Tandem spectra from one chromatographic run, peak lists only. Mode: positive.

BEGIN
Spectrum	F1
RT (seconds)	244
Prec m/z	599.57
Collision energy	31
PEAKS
	582.36	100
	546.85	27
	568.72	25
	251.73	24
	273.56	24
	221.09	20
	229.64	19
	317.58	14
	295.67	13
	537.75	13
	265.13	11
	581.69	9
	177.13	9
	243.07	9
	569.40	8
	353.04	8
	251.05	8
	207.54	8
	493.64	8
	309.21	7
	199.12	7
	560.32	7
	471.61	5
	405.59	5
	524.81	5
	397.10	5
	538.64	5
	339.41	5
	441.02	4
	326.22	4
	282.18	4
	361.50	4
	316.68	3
	383.53	3
	344.16	3
	583.48	3
END

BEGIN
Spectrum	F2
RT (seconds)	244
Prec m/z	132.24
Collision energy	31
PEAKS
	86.11	100
END

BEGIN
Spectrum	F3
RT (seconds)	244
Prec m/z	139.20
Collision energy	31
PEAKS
	69.07	100
	121.10	42
	83.13	10
	95.08	7
	107.02	6
	139.13	5
	97.08	4
	70.12	3
	93.24	2
END

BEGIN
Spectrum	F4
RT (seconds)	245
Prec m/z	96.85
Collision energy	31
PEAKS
	69.11	100
	55.24	94
	79.12	44
	67.20	11
	58.77	10
	68.07	5
	70.11	5
END

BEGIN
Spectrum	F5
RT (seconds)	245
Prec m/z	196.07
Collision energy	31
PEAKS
	134.17	100
	135.11	59
	164.00	18
	136.13	9
	163.36	2
END

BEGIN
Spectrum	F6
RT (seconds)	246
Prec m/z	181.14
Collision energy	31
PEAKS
	134.13	100
	133.15	60
	135.11	22
	149.07	13
	163.06	4
	132.20	4
	162.02	3
	160.92	2
END

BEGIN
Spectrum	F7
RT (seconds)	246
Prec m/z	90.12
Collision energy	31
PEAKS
	61.85	100
	72.09	98
	60.53	14
	73.06	8
END

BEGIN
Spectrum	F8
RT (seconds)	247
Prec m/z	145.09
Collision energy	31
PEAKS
	85.11	100
	127.04	55
	86.05	6
	103.12	5
	99.15	3
END

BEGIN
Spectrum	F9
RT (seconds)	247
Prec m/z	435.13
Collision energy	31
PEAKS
	423.65	100
END

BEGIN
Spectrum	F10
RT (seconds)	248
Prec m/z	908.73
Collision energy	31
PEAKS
	840.64	100
	834.77	49
	637.08	29
	738.43	28
	795.19	28
	707.29	21
	537.99	16
	739.11	14
	538.60	8
	579.20	7
	723.53	6
	693.51	6
	836.05	4
	541.32	4
	624.25	3
	708.36	3
	841.85	3
	689.25	2
	826.05	2
END

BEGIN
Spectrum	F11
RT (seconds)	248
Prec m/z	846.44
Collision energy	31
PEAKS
	538.06	100
	829.75	67
	833.89	56
	830.54	54
	794.11	43
	790.13	42
	831.48	42
	827.98	40
	636.75	38
	538.94	38
	835.89	38
	637.52	32
	834.65	32
	814.77	32
	631.34	31
	764.42	30
	833.06	27
	759.72	24
	825.71	23
	766.24	23
	778.65	21
	824.09	21
	730.73	20
	777.20	19
	648.19	19
	826.62	19
	738.81	17
	828.58	17
	758.04	16
	767.33	16
	795.00	16
	692.57	15
	669.78	15
	615.28	15
	721.03	14
	801.39	14
END

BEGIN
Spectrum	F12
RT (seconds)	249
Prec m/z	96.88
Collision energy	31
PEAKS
	69.19	100
	79.11	77
	68.42	39
	55.19	39
	67.05	6
END

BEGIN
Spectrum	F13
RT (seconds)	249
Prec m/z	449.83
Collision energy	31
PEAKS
	438.26	100
END

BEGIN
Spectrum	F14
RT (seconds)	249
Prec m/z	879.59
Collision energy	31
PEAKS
	796.90	100
	864.61	100
	835.35	97
	860.45	85
	865.65	81
	670.28	79
	858.04	75
	834.48	72
	808.65	68
	852.87	63
	862.24	56
	868.02	53
	848.55	50
	861.45	49
	766.01	41
	836.85	41
	851.75	40
	856.71	37
	853.69	37
	789.78	37
	846.05	35
	844.85	35
	799.11	35
	829.75	35
	815.62	35
	779.26	33
	593.82	31
	824.26	30
	787.14	28
	780.11	27
	753.81	26
	863.20	26
	800.45	26
	632.21	26
	573.14	25
	733.33	25
END

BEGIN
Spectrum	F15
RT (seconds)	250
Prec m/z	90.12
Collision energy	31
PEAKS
	61.95	100
	72.12	91
	60.99	17
	71.24	6
	57.52	3
	62.81	2
END

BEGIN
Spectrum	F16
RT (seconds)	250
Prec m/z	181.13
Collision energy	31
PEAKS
	134.13	100
	133.17	62
	135.10	23
	148.93	17
	132.30	5
	163.08	5
	162.01	4
	161.14	2
END

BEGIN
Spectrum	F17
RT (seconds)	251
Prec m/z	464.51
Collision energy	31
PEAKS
	452.99	100
END

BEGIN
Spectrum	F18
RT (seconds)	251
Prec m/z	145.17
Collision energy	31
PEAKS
	85.10	100
	127.06	53
	86.08	7
	103.09	5
	99.07	3
END

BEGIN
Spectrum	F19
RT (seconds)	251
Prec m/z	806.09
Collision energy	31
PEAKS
	762.39	100
	631.42	16
	578.03	16
	724.51	13
	634.51	12
	761.75	9
	707.28	7
	574.88	6
	756.50	6
	752.80	4
	579.23	3
	512.25	3
	764.32	3
	755.84	2
	793.83	2
	730.32	2
END

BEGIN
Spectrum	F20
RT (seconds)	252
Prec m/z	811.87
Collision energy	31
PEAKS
	745.75	100
	494.86	18
	795.61	14
	801.80	12
	744.96	11
	594.43	10
	794.91	8
	739.22	8
	495.62	6
	779.08	6
	731.10	5
	643.35	5
	675.27	4
	800.89	4
	797.34	4
	681.45	4
	680.82	4
	461.26	4
	713.00	3
	790.84	3
	740.05	3
	721.42	3
	796.69	3
	657.38	3
	595.33	3
	730.03	3
	800.10	3
	799.44	3
	538.30	3
	586.76	3
	485.72	3
	776.53	3
	634.35	3
	644.32	2
	716.51	2
	544.26	2
END

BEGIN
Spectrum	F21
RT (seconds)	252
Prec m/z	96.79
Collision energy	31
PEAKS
	69.14	100
	79.20	26
	55.09	15
	67.11	4
	97.14	4
	57.21	3
	80.12	3
END

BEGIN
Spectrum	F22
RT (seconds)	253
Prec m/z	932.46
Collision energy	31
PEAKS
	864.60	100
	738.57	64
	858.67	49
	636.82	36
	538.04	24
	707.19	21
	637.54	11
	794.91	11
	660.48	8
	865.42	7
	795.53	5
	693.55	4
	919.97	4
	579.23	4
	759.20	4
	670.27	4
	866.17	3
	909.42	3
	708.23	3
	883.67	2
	859.55	2
END

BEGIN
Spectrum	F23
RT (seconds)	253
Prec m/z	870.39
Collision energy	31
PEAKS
	767.07	100
	740.19	29
	791.86	21
	766.46	21
	631.99	13
	836.89	13
	582.18	10
	762.13	9
	818.68	9
	858.93	9
	856.92	9
	582.92	8
	523.35	8
	763.15	8
	842.31	8
	840.47	7
	741.21	7
	778.95	7
	778.24	6
	838.66	6
	787.63	6
	424.41	6
	584.09	6
	722.11	6
	830.99	5
	843.22	5
	641.15	5
	813.77	5
	831.69	5
	791.13	5
	467.33	5
	786.85	5
	853.26	4
	566.19	4
	816.84	4
	622.85	4
END

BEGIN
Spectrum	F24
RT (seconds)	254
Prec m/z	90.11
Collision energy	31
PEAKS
	72.12	100
	62.14	46
	61.48	38
	60.56	5
END

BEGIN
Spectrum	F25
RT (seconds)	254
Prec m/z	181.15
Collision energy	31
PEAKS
	134.14	100
	133.17	60
	135.11	24
	149.06	12
	132.30	5
	162.04	4
	163.09	4
	161.08	2
END

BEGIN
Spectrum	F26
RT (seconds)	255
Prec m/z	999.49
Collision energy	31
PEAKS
	955.60	100
	932.52	48
	949.63	19
	918.01	15
	875.83	9
	934.39	7
	557.91	4
	912.10	4
	876.43	4
	981.04	4
	870.54	3
	923.80	3
	501.14	3
	983.45	3
	935.81	2
	542.36	2
	803.61	2
	871.85	2
	888.62	2
	957.61	2
	806.57	2
END

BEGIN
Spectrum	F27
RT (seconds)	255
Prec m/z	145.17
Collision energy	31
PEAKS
	85.10	100
	127.06	50
	86.16	6
	103.09	4
	99.13	3
END

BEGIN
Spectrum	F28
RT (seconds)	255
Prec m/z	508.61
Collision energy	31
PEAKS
	497.03	100
	320.59	3
	305.85	3
	251.61	3
	349.79	3
	273.53	3
	335.08	3
	473.44	3
	295.49	2
	229.55	2
	300.07	2
END

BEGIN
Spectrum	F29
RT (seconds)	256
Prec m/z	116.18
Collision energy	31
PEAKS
	70.06	100
	84.08	4
END

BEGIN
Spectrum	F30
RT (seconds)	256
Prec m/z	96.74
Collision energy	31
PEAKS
	69.03	100
	55.02	32
	79.19	31
	55.78	3
END

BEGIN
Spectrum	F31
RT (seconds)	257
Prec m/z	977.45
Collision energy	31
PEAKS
	931.82	100
	963.11	69
	949.56	68
	920.02	50
	932.80	50
	884.79	43
	935.97	40
	961.92	37
	894.58	36
	933.84	35
	887.34	35
	921.25	35
	778.30	34
	924.43	33
	942.04	32
	965.48	32
	926.25	30
	967.20	27
	954.86	27
	809.21	26
	812.96	26
	946.31	26
	955.96	26
	945.35	25
	952.02	23
	939.02	23
	898.69	22
	938.18	22
	943.42	20
	891.35	20
	627.49	20
	879.42	20
	580.22	19
	906.45	19
	775.08	18
	948.58	17
END

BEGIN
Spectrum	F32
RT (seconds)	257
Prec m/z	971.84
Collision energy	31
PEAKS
	927.73	100
	921.50	85
	890.36	68
	927.09	59
	949.72	50
	833.78	35
	897.16	31
	955.34	29
	928.40	28
	922.26	28
	953.59	27
	959.44	26
	904.07	24
	934.47	24
	918.79	23
	885.97	21
	905.47	19
	911.57	18
	891.37	18
	558.58	17
	889.64	17
	585.82	17
	884.14	17
	944.63	17
	954.53	16
	940.83	16
	565.61	15
	871.41	15
	881.47	14
	942.69	14
	741.41	13
	805.18	13
	637.09	13
	870.28	13
	543.51	13
	620.32	12
END

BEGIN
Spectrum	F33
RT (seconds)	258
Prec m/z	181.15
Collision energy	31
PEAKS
	134.11	100
	135.13	99
	163.10	69
	133.14	63
	148.96	21
	145.15	14
	107.18	13
	95.17	9
	139.16	9
	121.27	7
	123.20	6
	162.25	6
	136.10	5
	153.12	5
	132.17	4
	164.13	4
	137.14	3
	138.16	3
	81.16	3
	119.14	2
	125.16	2
	161.00	2
END

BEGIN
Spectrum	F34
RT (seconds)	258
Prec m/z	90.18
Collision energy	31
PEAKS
	72.03	100
	61.90	78
	60.86	10
	72.92	5
	90.09	2
	58.22	2
END

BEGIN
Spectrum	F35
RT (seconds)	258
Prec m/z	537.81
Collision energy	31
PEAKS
	526.34	100
	519.97	5
	335.14	5
	502.77	5
	221.19	5
	295.60	5
	273.59	5
	320.41	4
	243.18	4
	291.25	4
	517.40	4
	251.64	4
	349.77	4
	364.44	3
	305.87	3
	300.22	3
	229.61	3
	317.36	3
	339.52	3
	344.27	2
	497.21	2
	314.73	2
	285.65	2
	423.10	2
END

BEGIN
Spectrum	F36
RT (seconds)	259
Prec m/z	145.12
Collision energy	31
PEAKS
	85.08	100
	127.11	47
	86.13	6
	103.03	5
	99.13	3
END

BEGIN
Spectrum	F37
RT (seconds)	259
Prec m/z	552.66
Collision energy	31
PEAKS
	541.08	100
	320.59	7
	349.81	7
	273.69	6
	229.66	6
	251.58	6
	295.52	6
	291.18	5
	305.91	5
	532.14	5
	221.16	5
	335.38	5
	317.61	4
	511.47	4
	364.32	4
	285.65	4
	243.13	3
	264.99	3
	199.09	3
	329.41	3
	517.26	3
	177.13	3
	314.86	3
	393.77	3
	300.11	3
	408.38	2
	379.16	2
END

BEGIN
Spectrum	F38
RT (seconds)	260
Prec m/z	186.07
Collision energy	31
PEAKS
	110.06	100
	167.09	85
	168.15	51
	169.05	29
	153.97	16
	157.11	14
	139.08	12
	140.07	10
	111.15	9
	153.03	9
	126.07	7
	170.10	7
	149.10	6
	143.11	5
	123.11	5
	158.13	5
	125.18	4
	138.24	4
	141.09	4
	151.21	4
	150.37	3
	85.15	3
	142.17	2
	144.27	2
	127.07	2
	156.26	2
	131.08	2
END

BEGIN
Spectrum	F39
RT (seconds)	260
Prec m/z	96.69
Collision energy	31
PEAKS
	79.11	100
	69.14	92
	55.16	80
	68.03	12
	96.91	5
END

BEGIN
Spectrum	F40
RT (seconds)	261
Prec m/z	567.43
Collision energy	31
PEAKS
	555.76	100
	532.22	9
	349.75	8
	305.89	8
	221.24	8
	320.49	8
	335.26	7
	251.52	7
	229.68	7
	295.53	7
	379.10	6
	273.50	6
	291.14	6
	546.58	5
	364.52	5
	314.77	4
	243.05	4
	547.21	4
	300.13	4
	199.22	4
	317.44	4
	408.38	4
	525.97	3
	265.19	3
	276.60	3
	526.69	3
	549.27	3
	285.35	2
	329.46	2
	339.62	2
	177.21	2
	270.81	2
	207.61	2
END

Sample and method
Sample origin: Rattus norvegicus
MS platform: Thermo Q Exactive Orbitrap
Method: positive mode, reversed phase C18-PFP
Material: brain tissue
Run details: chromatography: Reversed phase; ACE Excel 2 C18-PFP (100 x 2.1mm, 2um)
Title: Cocaine administration and withdrawal
Accession: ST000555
